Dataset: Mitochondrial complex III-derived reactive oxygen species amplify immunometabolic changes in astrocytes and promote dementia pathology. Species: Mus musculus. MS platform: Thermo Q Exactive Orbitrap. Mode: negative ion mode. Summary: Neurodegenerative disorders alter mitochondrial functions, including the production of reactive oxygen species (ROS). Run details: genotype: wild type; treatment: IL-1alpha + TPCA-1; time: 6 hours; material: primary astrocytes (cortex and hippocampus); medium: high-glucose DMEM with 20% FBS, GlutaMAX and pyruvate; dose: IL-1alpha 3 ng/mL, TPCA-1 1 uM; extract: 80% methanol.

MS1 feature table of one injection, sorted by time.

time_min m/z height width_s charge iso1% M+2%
8.49 185.994 9.1e4 16 - - -
8.49 247.994 4.2e4 16 - - -
8.49 214.057 3.9e4 15 - - -
8.49 89.002 3.8e4 23 - - -
8.49 216.013 3.4e4 116 - - -
8.49 148.970 2.9e4 10 - - -
8.51 270.047 3.6e5 15 1 16 15
8.51 150.017 1.3e5 15 - - -
8.51 352.050 1.3e5 16 1 21 -
8.51 217.003 1.1e5 165 - - -
8.51 292.029 7.0e4 15 - - -
8.51 292.041 6.6e4 16 - - -
8.51 434.052 5.3e4 15 - - -
8.51 201.016 5.0e4 21 - - -
8.51 201.035 4.4e4 13 - - -
8.51 280.103 3.9e4 11 - - -
8.51 141.012 3.5e4 36 - - -
8.51 176.056 3.0e4 16 - - -
8.51 121.041 2.9e4 42 - - -
8.53 122.025 4.1e5 11 - - -
8.53 273.021 6.9e4 11 - - -
8.53 412.058 5.1e4 14 - - -
8.53 355.024 4.6e4 11 - - -
8.53 346.011 4.6e4 19 - - -
8.53 181.947 4.0e4 21 - - -
8.53 238.989 3.6e4 29 - - -
8.53 237.091 3.5e4 16 - - -
8.53 187.991 2.9e4 15 - - -
8.55 204.000 3.3e5 24 1 12 15
8.55 286.003 1.4e5 26 - - -
8.55 299.002 5.3e4 50 - - -
8.55 368.006 5.2e4 23 - - -
8.55 206.974 4.0e4 18 - - -
8.55 427.037 3.8e4 30 - - -
8.55 293.038 3.1e4 15 - - -
8.55 233.029 3.0e4 19 - - -
8.55 128.029 2.9e4 18 - - -
8.57 214.022 4.1e5 16 1 6 -
8.57 343.037 3.2e5 65 1 36 -
8.57 143.991 2.2e5 43 - - -
8.57 236.003 1.8e5 13 - - -
8.57 203.029 1.3e5 78 - - -
8.57 152.023 5.5e4 19 - - -
8.57 101.981 3.1e4 21 - - -
8.57 302.050 2.7e4 11 - - -
8.59 236.992 2.1e5 45 1 15 -
8.59 379.003 4.9e4 21 1 39 -
8.59 485.048 3.2e4 16 - - -
8.61 517.725 6.6e4 15 2 51 -
8.61 507.042 6.2e4 19 1 44 -
8.61 138.031 5.4e4 34 - - -
8.61 201.016 4.4e4 53 - - -
8.61 116.043 3.3e4 34 - - -
8.63 425.040 1.3e5 23 1 43 -
8.63 155.010 1.2e5 14 - - -
8.63 238.981 8.2e4 110 - - -
8.63 235.953 4.0e4 38 - - -
8.66 345.034 8.7e4 44 - - -
8.66 310.096 3.6e4 16 - - -
8.66 116.068 3.2e4 18 - - -
8.66 131.010 3.1e4 14 - - -
8.68 194.906 5.6e4 14 - - -
8.70 187.109 4.7e4 14 - - -
8.70 269.013 4.4e4 14 - - -
8.72 187.010 3.2e5 21 1 11 15
8.72 127.001 2.0e5 18 - - -
8.74 122.025 4.0e5 5 - - -
8.76 283.078 7.4e4 15 - - -
8.76 258.182 4.0e4 14 - - -
8.76 176.035 3.5e4 91 - - -
8.76 142.026 3.4e4 41 - - -
8.76 262.036 3.1e4 15 - - -
8.78 256.059 4.6e4 10 - - -
8.78 309.102 3.4e4 16 - - -
8.78 299.073 3.2e4 14 - - -
8.80 92.975 2.3e5 163 - - -
8.80 116.928 1.6e5 20 - - -
8.80 146.082 1.4e5 15 - - -
8.80 133.052 3.2e4 81 - - -
8.80 426.063 3.2e4 25 - - -
8.80 361.007 2.8e4 7 - - -
8.82 220.119 3.0e5 12 1 13 -
8.82 403.070 8.7e4 23 - - -
8.82 343.049 8.5e4 23 - - -
8.82 282.033 6.2e4 12 - - -
8.82 135.971 5.9e4 96 - - -
8.82 360.034 3.3e4 21 - - -
8.82 141.023 3.1e4 44 - - -
8.82 425.052 3.1e4 11 - - -
8.82 485.061 2.7e4 7 - - -
8.84 322.078 3.6e5 21 - - -
8.84 180.033 3.1e5 15 - - -
8.84 153.017 1.8e5 23 - - -
8.84 261.059 1.7e5 23 - - -
8.84 156.912 1.6e5 7 - - -
8.84 344.072 1.3e5 22 1 21 -
8.84 404.081 1.1e5 21 1 35 -
8.84 171.015 1.1e5 23 - - -
8.84 442.120 1.1e5 21 - - -
8.84 403.057 9.5e4 25 1 35 38
